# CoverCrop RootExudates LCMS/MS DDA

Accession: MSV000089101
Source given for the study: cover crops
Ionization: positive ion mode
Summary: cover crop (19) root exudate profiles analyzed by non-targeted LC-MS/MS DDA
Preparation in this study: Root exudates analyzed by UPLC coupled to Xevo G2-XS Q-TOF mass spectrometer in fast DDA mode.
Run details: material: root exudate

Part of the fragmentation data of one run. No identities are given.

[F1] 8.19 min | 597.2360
128.045(61%)
177.111(65%)
215.191(67%)
255.116(57%)
322.240(65%)
336.223(49%)
344.140(57%)
351.183(69%)
359.019(49%)
359.157(100%)
395.142(51%)
401.181(49%)
411.211(73%)
459.303(67%)
467.224(53%)
519.257(96%)
522.317(57%)
530.629(53%)
532.060(82%)
551.211(82%)
557.263(61%)
560.286(69%)

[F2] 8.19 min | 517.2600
115.078(30%)
144.105(27%)
169.963(100%)
175.025(42%)
221.105(28%)
263.102(26%)
287.096(45%)
291.129(32%)
292.120(36%)
307.085(26%)
309.201(39%)
337.174(45%)
347.189(39%)
415.218(31%)
430.176(26%)
435.114(55%)
435.194(47%)
457.208(27%)
472.150(34%)
473.248(31%)
477.194(39%)
517.261(72%)

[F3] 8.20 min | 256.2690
91.054(35%)
105.032(25%)
121.109(25%)
122.108(33%)
145.104(34%)
159.073(23%)
165.097(23%)
171.105(49%)
173.065(82%)
175.030(31%)
184.111(27%)
185.121(54%)
187.145(34%)
197.119(26%)
200.141(49%)
210.131(24%)
211.054(62%)
225.077(31%)
227.165(51%)
227.177(23%)
238.160(100%)
242.078(22%)

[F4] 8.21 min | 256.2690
95.086(60%)
105.039(24%)
106.077(40%)
131.073(19%)
151.060(24%)
156.083(63%)
164.110(24%)
170.108(44%)
171.086(70%)
171.103(100%)
171.113(57%)
172.083(29%)
173.104(20%)
174.094(20%)
184.114(27%)
185.109(19%)
187.141(19%)
199.135(28%)
226.095(22%)
238.163(58%)
242.114(33%)
248.935(19%)

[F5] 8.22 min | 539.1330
123.080(31%)
149.023(38%)
207.065(36%)
265.111(100%)
267.135(32%)
269.200(17%)
292.127(21%)
351.221(16%)
383.169(17%)
384.456(17%)
394.027(16%)
411.208(18%)
413.116(21%)
433.159(36%)
443.365(27%)
452.248(28%)
453.119(24%)
472.186(19%)
479.361(18%)
486.375(24%)
521.311(30%)
522.271(25%)

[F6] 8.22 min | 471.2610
111.052(12%)
123.118(6%)
149.021(11%)
168.144(12%)
190.058(8%)
204.041(22%)
221.134(7%)
223.079(8%)
230.125(9%)
268.256(34%)
268.269(100%)
269.275(7%)
289.124(8%)
351.138(16%)
351.161(8%)
355.089(9%)
387.207(7%)
406.103(7%)
430.210(7%)
431.240(9%)
435.324(8%)
471.264(33%)

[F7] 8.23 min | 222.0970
91.055(29%)
93.070(30%)
98.979(12%)
105.068(20%)
105.076(15%)
107.088(7%)
119.085(12%)
122.977(14%)
134.093(9%)
143.083(8%)
145.101(11%)
150.104(7%)
152.037(8%)
163.111(9%)
194.097(44%)
194.108(12%)
195.118(23%)
205.042(9%)
206.094(17%)
207.104(100%)
208.107(30%)
208.120(12%)

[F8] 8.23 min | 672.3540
81.077(40%)
119.001(40%)
158.985(40%)
233.157(75%)
248.134(47%)
261.137(41%)
285.189(94%)
313.083(41%)
352.217(31%)
379.188(31%)
387.108(54%)
419.227(43%)
428.722(40%)
536.316(36%)
571.318(47%)
574.269(33%)
595.757(36%)
597.820(100%)
636.372(57%)
637.469(40%)
654.355(36%)
663.810(52%)

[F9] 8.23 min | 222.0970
77.040(40%)
83.047(15%)
83.054(15%)
90.047(18%)
91.055(43%)
105.071(17%)
107.086(40%)
108.048(30%)
121.100(15%)
137.964(37%)
139.066(21%)
145.103(21%)
166.082(19%)
175.120(17%)
180.083(30%)
191.117(23%)
194.095(26%)
194.103(40%)
205.098(21%)
206.096(42%)
207.105(100%)
208.121(32%)

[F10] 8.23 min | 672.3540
133.092(40%)
147.082(29%)
165.102(100%)
193.122(28%)
241.124(29%)
257.122(36%)
299.111(33%)
390.181(28%)
395.206(33%)
413.319(100%)
416.196(28%)
437.092(27%)
457.053(41%)
493.305(29%)
538.375(50%)
570.129(61%)
583.347(37%)
600.306(59%)
627.320(49%)
629.117(89%)
635.753(29%)
638.883(30%)

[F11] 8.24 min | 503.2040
89.066(47%)
147.067(76%)
153.039(80%)
214.101(66%)
248.134(68%)
251.160(51%)
262.109(66%)
263.147(78%)
265.101(100%)
265.119(83%)
280.137(54%)
329.179(73%)
361.163(54%)
379.141(64%)
398.239(51%)
447.255(66%)
449.296(64%)
458.207(54%)
459.262(83%)
485.242(91%)
485.273(85%)
486.363(61%)

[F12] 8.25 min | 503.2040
135.118(48%)
224.098(61%)
265.104(92%)
273.138(44%)
282.285(46%)
297.074(46%)
307.132(51%)
321.135(73%)
333.212(100%)
333.236(45%)
367.654(45%)
397.147(38%)
403.133(63%)
403.152(39%)
404.179(48%)
413.244(39%)
436.149(77%)
447.221(45%)
460.270(59%)
463.182(52%)
486.292(89%)
486.321(87%)

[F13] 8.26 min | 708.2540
265.148(6%)
291.085(4%)
323.137(3%)
365.156(4%)
426.233(5%)
444.722(4%)
483.565(10%)
499.805(8%)
501.189(3%)
545.298(3%)
596.906(5%)
601.236(5%)
609.157(14%)
610.302(4%)
611.351(4%)
626.968(6%)
668.999(4%)
669.287(5%)
680.769(5%)
690.393(9%)
705.327(5%)
708.263(100%)

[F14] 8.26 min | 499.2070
130.072(27%)
207.072(28%)
231.142(22%)
235.167(39%)
300.149(19%)
311.204(19%)
320.203(22%)
326.128(21%)
327.140(19%)
372.122(20%)
385.239(20%)
390.663(46%)
407.205(21%)
410.243(33%)
422.670(19%)
423.380(21%)
440.200(49%)
441.215(28%)
441.230(37%)
481.290(28%)
482.149(29%)
499.213(100%)

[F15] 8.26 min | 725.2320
147.119(42%)
157.045(32%)
215.086(31%)
216.104(41%)
217.110(44%)
242.149(35%)
262.114(32%)
319.176(62%)
323.136(97%)
363.143(62%)
443.177(37%)
450.354(38%)
485.469(65%)
511.151(47%)
536.865(47%)
540.117(35%)
551.160(59%)
609.243(41%)
684.969(33%)
690.204(56%)
702.852(100%)
709.271(32%)

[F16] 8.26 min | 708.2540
98.064(4%)
139.052(5%)
171.005(3%)
189.057(7%)
296.159(6%)
388.163(8%)
425.109(3%)
426.191(4%)
438.241(3%)
450.929(5%)
459.200(4%)
471.236(5%)
511.744(4%)
522.792(4%)
538.185(4%)
542.597(3%)
575.225(7%)
585.310(4%)
609.158(33%)
618.213(3%)
690.276(5%)
708.262(100%)

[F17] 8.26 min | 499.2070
167.091(54%)
175.064(52%)
204.100(45%)
205.095(100%)
209.086(57%)
225.112(51%)
237.089(40%)
249.108(49%)
302.069(37%)
313.670(39%)
315.175(39%)
341.009(73%)
341.149(39%)
349.308(45%)
383.208(40%)
402.163(54%)
405.253(43%)
414.236(37%)
437.224(46%)
453.126(49%)
459.245(84%)
487.209(58%)

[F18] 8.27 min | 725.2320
151.037(2%)
157.083(2%)
215.094(2%)
377.173(4%)
384.681(2%)
406.865(4%)
424.213(2%)
466.181(2%)
466.296(2%)
512.170(2%)
523.138(2%)
558.934(3%)
605.825(2%)
609.211(2%)
617.205(4%)
624.568(4%)
630.367(2%)
668.220(2%)
685.012(4%)
711.597(2%)
712.069(3%)
725.242(100%)

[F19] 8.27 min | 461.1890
163.069(42%)
163.082(22%)
187.096(12%)
203.097(13%)
205.130(11%)
221.084(53%)
237.114(11%)
241.142(10%)
243.075(10%)
263.119(100%)
263.133(100%)
264.129(52%)
345.113(13%)
356.223(16%)
361.169(15%)
374.124(12%)
391.207(15%)
401.167(11%)
403.256(14%)
415.254(13%)
425.305(12%)
443.241(19%)

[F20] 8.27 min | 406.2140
95.051(10%)
135.078(9%)
147.125(12%)
161.101(9%)
163.114(35%)
163.122(33%)
191.110(88%)
191.118(28%)
191.146(10%)
195.140(13%)
205.137(11%)
219.099(14%)
223.132(33%)
237.164(11%)
251.121(20%)
251.131(100%)
252.128(15%)
255.167(23%)
265.130(11%)
265.143(11%)
366.175(11%)
406.220(12%)

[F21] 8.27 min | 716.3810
89.057(36%)
128.081(56%)
149.036(100%)
169.034(42%)
213.117(34%)
219.102(34%)
222.151(39%)
309.093(47%)
317.216(52%)
322.054(44%)
331.169(52%)
353.178(38%)
381.176(62%)
381.199(45%)
383.668(44%)
384.830(41%)
401.189(48%)
462.222(52%)
483.283(53%)
504.111(48%)
572.373(42%)
593.943(62%)

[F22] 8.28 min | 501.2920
125.095(35%)
131.085(63%)
133.095(46%)
151.106(34%)
186.115(39%)
204.121(100%)
247.131(39%)
253.077(47%)
267.090(57%)
278.225(31%)
285.151(92%)
302.130(35%)
337.107(46%)
340.179(34%)
354.822(66%)
357.206(42%)
400.185(34%)
419.071(40%)
443.255(35%)
461.288(54%)
483.254(51%)
486.090(35%)

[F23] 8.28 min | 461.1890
107.053(3%)
135.122(4%)
139.114(4%)
161.107(3%)
185.137(3%)
186.116(6%)
203.107(11%)
208.161(4%)
221.077(17%)
245.210(3%)
251.165(3%)
263.127(100%)
264.140(6%)
273.131(6%)
361.148(3%)
369.289(3%)
370.152(7%)
379.133(4%)
399.285(3%)
405.233(3%)
421.236(3%)
444.200(3%)

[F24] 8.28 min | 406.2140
100.109(9%)
119.089(13%)
158.099(8%)
163.110(37%)
163.118(13%)
191.105(39%)
191.113(37%)
205.092(11%)
205.127(10%)
213.085(9%)
219.101(34%)
223.129(29%)
223.140(25%)
237.151(14%)
251.131(100%)
252.133(18%)
255.161(19%)
283.167(9%)
325.174(13%)
365.130(15%)
366.165(10%)
389.269(12%)

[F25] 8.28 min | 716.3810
139.921(68%)
171.121(40%)
182.047(39%)
251.139(63%)
258.176(100%)
265.099(39%)
349.043(58%)
487.295(40%)
494.652(47%)
512.786(40%)
520.284(49%)
571.212(54%)
581.753(44%)
593.940(53%)
594.213(53%)
635.810(60%)
641.779(46%)
648.858(46%)
670.315(42%)
680.168(46%)
690.371(42%)
701.223(44%)

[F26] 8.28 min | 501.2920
142.122(26%)
173.135(27%)
179.157(100%)
187.031(59%)
201.168(33%)
226.176(27%)
231.124(24%)
259.011(27%)
265.140(39%)
279.127(41%)
317.138(25%)
337.118(85%)
410.254(29%)
413.318(30%)
419.028(79%)
423.240(25%)
427.275(57%)
458.750(37%)
473.290(36%)
483.105(32%)
484.369(61%)
501.298(95%)

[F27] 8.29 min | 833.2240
215.087(1%)
229.046(1%)
300.208(2%)
393.196(1%)
403.107(2%)
403.164(2%)
421.153(3%)
447.454(2%)
448.189(2%)
493.150(2%)
494.181(2%)
494.290(5%)
509.280(1%)
660.165(1%)
677.845(2%)
719.896(1%)
771.377(2%)
774.930(2%)
782.360(1%)
816.230(2%)
816.361(2%)
833.225(100%)

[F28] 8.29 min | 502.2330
100.110(43%)
136.088(53%)
261.154(59%)
287.120(47%)
294.152(57%)
324.252(44%)
336.228(46%)
351.177(62%)
363.053(44%)
363.816(84%)
376.171(46%)
379.130(63%)
389.247(51%)
401.196(49%)
402.277(46%)
403.129(100%)
420.231(72%)
421.127(68%)
458.064(72%)
461.213(44%)
462.180(65%)
485.335(72%)

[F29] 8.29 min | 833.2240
147.069(6%)
207.069(7%)
233.114(4%)
353.175(2%)
415.911(3%)
503.336(2%)
521.367(3%)
534.151(2%)
546.158(3%)
591.218(4%)
601.409(3%)
609.133(3%)
621.154(3%)
630.309(3%)
642.307(2%)
685.698(3%)
690.935(3%)
729.404(4%)
741.412(2%)
757.285(2%)
816.130(2%)
833.224(100%)

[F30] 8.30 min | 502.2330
109.107(55%)
138.058(34%)
142.123(45%)
147.120(36%)
149.033(31%)
198.029(47%)
239.118(33%)
241.104(31%)
249.018(37%)
265.097(49%)
279.132(31%)
338.156(31%)
348.255(60%)
350.110(31%)
402.213(34%)
403.089(31%)
415.159(37%)
457.232(58%)
465.247(35%)
485.336(61%)
485.377(100%)
495.205(43%)
